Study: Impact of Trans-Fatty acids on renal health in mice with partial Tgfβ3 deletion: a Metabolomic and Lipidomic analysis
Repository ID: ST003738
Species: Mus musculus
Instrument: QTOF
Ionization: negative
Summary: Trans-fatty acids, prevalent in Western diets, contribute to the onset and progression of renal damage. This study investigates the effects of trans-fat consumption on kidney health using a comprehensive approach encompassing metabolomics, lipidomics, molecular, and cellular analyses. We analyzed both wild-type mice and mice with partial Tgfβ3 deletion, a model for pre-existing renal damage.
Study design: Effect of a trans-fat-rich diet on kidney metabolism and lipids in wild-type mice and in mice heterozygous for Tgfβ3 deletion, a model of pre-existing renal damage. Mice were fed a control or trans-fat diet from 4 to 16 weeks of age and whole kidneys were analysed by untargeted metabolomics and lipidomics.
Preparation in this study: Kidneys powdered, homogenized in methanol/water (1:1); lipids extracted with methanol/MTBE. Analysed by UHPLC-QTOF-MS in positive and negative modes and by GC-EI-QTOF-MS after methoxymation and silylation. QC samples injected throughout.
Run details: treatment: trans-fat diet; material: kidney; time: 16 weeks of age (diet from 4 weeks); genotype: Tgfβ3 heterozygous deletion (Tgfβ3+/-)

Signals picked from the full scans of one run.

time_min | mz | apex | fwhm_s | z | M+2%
25.61 | 240.062 | 9.3e2 | 61 | - | -
25.61 | 225.898 | 8.8e2 | 32 | - | -
25.65 | 976.945 | 8.9e2 | 135 | - | -
25.65 | 270.980 | 8.5e2 | 16 | - | -
25.66 | 974.936 | 1.4e3 | 738 | - | -
25.66 | 170.943 | 9.2e2 | 30 | - | -
25.66 | 507.875 | 8.8e2 | 33 | - | -
25.68 | 137.900 | 1.2e3 | 113 | - | -
25.68 | 397.228 | 8.8e2 | 57 | - | -
25.70 | 1049.934 | 9.4e2 | 90 | - | -
25.71 | 138.907 | 1.1e3 | 147 | - | -
25.71 | 308.909 | 9.8e2 | 74 | - | -
25.73 | 160.989 | 2.9e3 | 91 | - | -
25.73 | 272.959 | 1.0e3 | 50 | - | -
25.73 | 789.946 | 8.8e2 | 29 | - | -
25.75 | 228.964 | 1.1e3 | 93 | - | -
25.76 | 325.906 | 1.1e3 | 132 | - | -
25.76 | 780.822 | 9.2e2 | 198 | - | -
25.76 | 95.953 | 9.2e2 | 36 | - | -
25.76 | 458.001 | 8.9e2 | 18 | - | -
25.76 | 174.908 | 8.8e2 | 19 | - | -
25.78 | 373.954 | 1.0e3 | 12 | - | -
25.80 | 188.947 | 1.4e3 | 40 | - | -
25.80 | 324.886 | 1.2e3 | 164 | - | -
25.80 | 422.971 | 1.1e3 | 83 | - | -
25.81 | 152.900 | 8.6e2 | 11 | - | -
25.83 | 806.969 | 1.3e3 | 28 | - | -
25.83 | 219.951 | 1.0e3 | 35 | - | -
25.83 | 104.996 | 9.1e2 | 50 | - | -
25.85 | 643.849 | 9.4e2 | 74 | - | -
25.85 | 507.875 | 8.9e2 | 20 | - | -
25.88 | 204.944 | 2.2e3 | 9 | - | -
25.88 | 134.960 | 9.0e2 | 26 | - | -
25.90 | 371.901 | 1.2e3 | 72 | - | -
25.90 | 131.996 | 1.0e3 | 5 | - | -
25.91 | 165.979 | 1.1e3 | 174 | - | -
25.91 | 430.928 | 1.0e3 | 336 | - | -
25.91 | 270.979 | 9.6e2 | 58 | - | -
25.91 | 178.992 | 9.3e2 | 31 | - | -
25.91 | 182.898 | 8.9e2 | 30 | - | -
25.91 | 170.871 | 8.9e2 | 56 | - | -
25.91 | 119.946 | 8.8e2 | 15 | - | -
25.93 | 92.921 | 3.1e3 | 524 | - | -
25.93 | 166.924 | 1.5e3 | 471 | - | -
25.93 | 188.943 | 1.0e3 | 7 | - | -
25.93 | 488.829 | 9.2e2 | 30 | - | -
25.93 | 368.892 | 8.6e2 | 9 | - | -
25.95 | 178.977 | 9.7e2 | 10 | - | -
25.95 | 981.939 | 9.4e2 | 262 | - | -
25.96 | 862.939 | 2.0e3 | 329 | - | -
25.96 | 912.936 | 1.8e3 | 460 | - | -
25.96 | 94.921 | 1.3e3 | 33 | - | -
25.96 | 926.949 | 9.4e2 | 225 | - | -
25.96 | 424.983 | 9.2e2 | 22 | - | -
25.96 | 474.975 | 9.0e2 | 12 | - | -
25.98 | 160.977 | 2.7e3 | 32 | - | -
25.98 | 104.957 | 1.1e3 | 68 | - | -
25.98 | 170.944 | 1.1e3 | 11 | - | -
25.98 | 174.997 | 1.1e3 | 21 | - | -
25.98 | 424.911 | 9.7e2 | 20 | - | -
25.98 | 217.952 | 8.8e2 | 8 | - | -
26.00 | 426.969 | 1.8e3 | 312 | - | -
26.00 | 492.898 | 8.4e2 | 19 | - | -
26.01 | 810.957 | 8.4e2 | 12 | - | -
26.03 | 177.957 | 2.1e3 | 559 | - | -
26.03 | 61.989 | 1.8e3 | 242 | - | -
26.03 | 238.934 | 1.0e3 | 47 | - | -
26.03 | 246.935 | 9.5e2 | 13 | - | -
26.03 | 207.921 | 8.6e2 | 8 | - | -
26.03 | 165.938 | 8.6e2 | 50 | - | -
26.05 | 134.988 | 9.8e2 | 78 | - | -
26.05 | 1046.942 | 8.7e2 | 33 | - | -
26.06 | 760.958 | 9.8e2 | 59 | - | -
26.08 | 180.909 | 1.8e3 | 21 | - | -
26.10 | 99.945 | 1.6e3 | 156 | - | -
26.10 | 1024.939 | 1.1e3 | 198 | - | -
26.10 | 654.977 | 8.9e2 | 91 | - | -
26.11 | 222.950 | 1.0e3 | 54 | - | -
26.11 | 151.895 | 8.4e2 | 34 | - | -
26.13 | 460.984 | 1.1e3 | 198 | - | -
26.13 | 375.844 | 8.8e2 | 39 | - | -
26.20 | 178.977 | 1.2e3 | 29 | - | -
26.21 | 152.902 | 8.7e2 | 11 | - | -
26.21 | 139.006 | 8.7e2 | 19 | - | -
26.23 | 322.891 | 1.2e3 | 78 | - | -
26.23 | 291.884 | 8.4e2 | 10 | - | -
26.25 | 143.937 | 1.2e3 | 36 | - | -
26.25 | 94.919 | 1.0e3 | 13 | - | -
26.25 | 458.001 | 9.5e2 | 19 | - | -
26.25 | 375.952 | 8.9e2 | 5 | - | -
26.26 | 373.954 | 1.3e3 | 17 | - | -
26.26 | 254.931 | 1.1e3 | 13 | - | -
26.28 | 299.934 | 1.0e3 | 11 | - | -
26.28 | 333.937 | 9.0e2 | 9 | - | -
26.30 | 160.985 | 2.7e3 | 13 | - | -
26.30 | 293.987 | 1.1e3 | 22 | - | -
26.30 | 372.975 | 8.7e2 | 18 | - | -
26.31 | 424.983 | 9.2e2 | 22 | - | -
26.31 | 213.915 | 8.8e2 | 22 | - | -
26.35 | 246.937 | 8.4e2 | 32 | - | -
26.36 | 318.979 | 1.0e3 | 144 | - | -
26.36 | 147.940 | 9.2e2 | 29 | - | -
26.40 | 638.954 | 2.5e3 | 453 | - | -
26.40 | 236.929 | 1.1e3 | 53 | - | -
26.40 | 152.901 | 9.4e2 | 18 | - | -
26.41 | 128.933 | 1.5e3 | 116 | - | -
26.41 | 962.933 | 1.4e3 | 227 | - | -
26.41 | 173.871 | 1.4e3 | 363 | - | -
26.41 | 828.951 | 9.2e2 | 46 | - | -
26.41 | 130.888 | 8.4e2 | 20 | - | -
26.43 | 68.996 | 1.5e3 | 311 | - | -
26.43 | 1040.940 | 1.1e3 | 634 | - | -
26.43 | 1072.928 | 1.1e3 | 462 | - | -
26.43 | 322.898 | 8.7e2 | 8 | - | -
26.45 | 143.936 | 1.1e3 | 12 | - | -
26.45 | 728.959 | 1.1e3 | 285 | - | -
26.45 | 656.965 | 8.8e2 | 9 | - | -
26.45 | 1140.933 | 8.7e2 | 224 | - | -
26.46 | 204.941 | 2.4e3 | 43 | - | -
26.46 | 225.898 | 1.1e3 | 104 | - | -
26.50 | 134.960 | 9.2e2 | 15 | - | -
26.50 | 170.871 | 8.7e2 | 30 | - | -
26.51 | 154.992 | 1.4e3 | 166 | - | -
26.51 | 906.948 | 1.0e3 | 465 | - | -
26.53 | 188.947 | 1.3e3 | 45 | - | -
26.53 | 530.865 | 1.1e3 | 297 | - | -
26.53 | 114.949 | 8.9e2 | 9 | - | -
26.55 | 203.942 | 1.3e3 | 133 | - | -
26.55 | 810.953 | 8.6e2 | 41 | - | -
26.56 | 488.830 | 9.7e2 | 70 | - | -
26.56 | 217.952 | 9.0e2 | 29 | - | -
26.56 | 89.025 | 9.0e2 | 67 | - | -
26.56 | 1074.929 | 8.7e2 | 85 | - | -
26.58 | 93.910 | 2.6e3 | 210 | - | -
26.58 | 204.957 | 1.3e3 | 8 | - | -
26.58 | 458.001 | 9.7e2 | 24 | - | -
26.58 | 172.867 | 8.6e2 | 8 | - | -
26.60 | 588.958 | 2.3e3 | 470 | - | -
26.61 | 122.932 | 1.3e3 | 525 | - | -
26.61 | 333.937 | 9.0e2 | 22 | - | -
26.61 | 375.951 | 8.4e2 | 9 | - | -
26.63 | 328.955 | 8.8e2 | 11 | - | -
26.63 | 151.895 | 8.6e2 | 25 | - | -
26.65 | 145.896 | 1.6e3 | 176 | - | -
26.65 | 228.964 | 1.3e3 | 171 | - | -
26.66 | 180.914 | 1.4e3 | 19 | - | -
26.66 | 254.928 | 1.1e3 | 19 | - | -
26.66 | 163.978 | 1.0e3 | 18 | - | -
26.66 | 143.939 | 8.4e2 | 8 | - | -
26.68 | 160.984 | 2.6e3 | 6 | - | -
26.68 | 180.900 | 1.9e3 | 19 | - | -
26.68 | 157.931 | 9.2e2 | 7 | - | -
26.70 | 204.982 | 3.0e3 | 832 | - | -
26.71 | 507.874 | 9.0e2 | 71 | - | -
26.71 | 852.955 | 8.6e2 | 20 | - | -
26.73 | 131.996 | 1.2e3 | 57 | - | -
26.73 | 356.924 | 9.5e2 | 18 | - | -
26.75 | 398.886 | 1.3e3 | 240 | - | -
26.75 | 95.952 | 9.0e2 | 61 | - | -
26.76 | 158.893 | 2.1e3 | 257 | - | -
26.76 | 924.940 | 1.4e3 | 656 | - | -
26.76 | 217.952 | 9.4e2 | 14 | - | -
26.78 | 218.869 | 1.7e3 | 392 | - | -
26.78 | 231.931 | 1.3e3 | 514 | - | -
26.78 | 269.131 | 1.1e3 | 436 | - | -
26.78 | 1080.925 | 8.4e2 | 27 | - | -
26.80 | 128.878 | 2.1e3 | 498 | - | -
26.80 | 147.940 | 1.1e3 | 27 | - | -
26.81 | 950.945 | 2.0e3 | 754 | - | -
26.81 | 90.905 | 1.8e3 | 234 | - | -
26.81 | 981.939 | 1.1e3 | 401 | - | -
26.81 | 94.981 | 1.1e3 | 83 | - | -
26.81 | 424.911 | 9.7e2 | 90 | - | -
26.83 | 379.156 | 8.9e2 | 36 | - | -
26.83 | 294.182 | 8.6e2 | 15 | - | -
26.85 | 473.285 | 1.5e3 | 27 | - | -
26.85 | 806.970 | 1.1e3 | 81 | - | -
26.85 | 760.959 | 8.9e2 | 22 | - | -
26.86 | 174.997 | 1.2e3 | 18 | - | -
26.86 | 474.977 | 1.1e3 | 94 | - | -
26.88 | 254.928 | 1.2e3 | 7 | - | -
26.88 | 324.887 | 1.1e3 | 24 | - | -
26.88 | 104.996 | 9.4e2 | 29 | - | -
26.90 | 136.910 | 3.0e3 | 689 | - | -
26.90 | 180.900 | 1.7e3 | 11 | - | -
26.90 | 354.980 | 9.0e2 | 36 | - | -
26.91 | 250.145 | 1.1e3 | 305 | - | -
26.91 | 92.903 | 9.1e2 | 8 | - | -
26.91 | 796.795 | 8.4e2 | 36 | - | -
26.93 | 204.956 | 1.2e3 | 15 | - | -
26.93 | 139.891 | 1.1e3 | 135 | - | -
26.93 | 327.184 | 1.1e3 | 122 | - | -
26.93 | 139.006 | 8.5e2 | 14 | - | -
26.96 | 148.901 | 1.6e3 | 157 | - | -
26.96 | 143.937 | 1.1e3 | 27 | - | -
26.96 | 263.869 | 9.0e2 | 28 | - | -
26.96 | 213.915 | 8.4e2 | 27 | - | -
26.98 | 118.980 | 1.5e3 | 113 | - | -
27.00 | 706.960 | 8.9e2 | 41 | - | -
27.00 | 238.936 | 8.7e2 | 5 | - | -
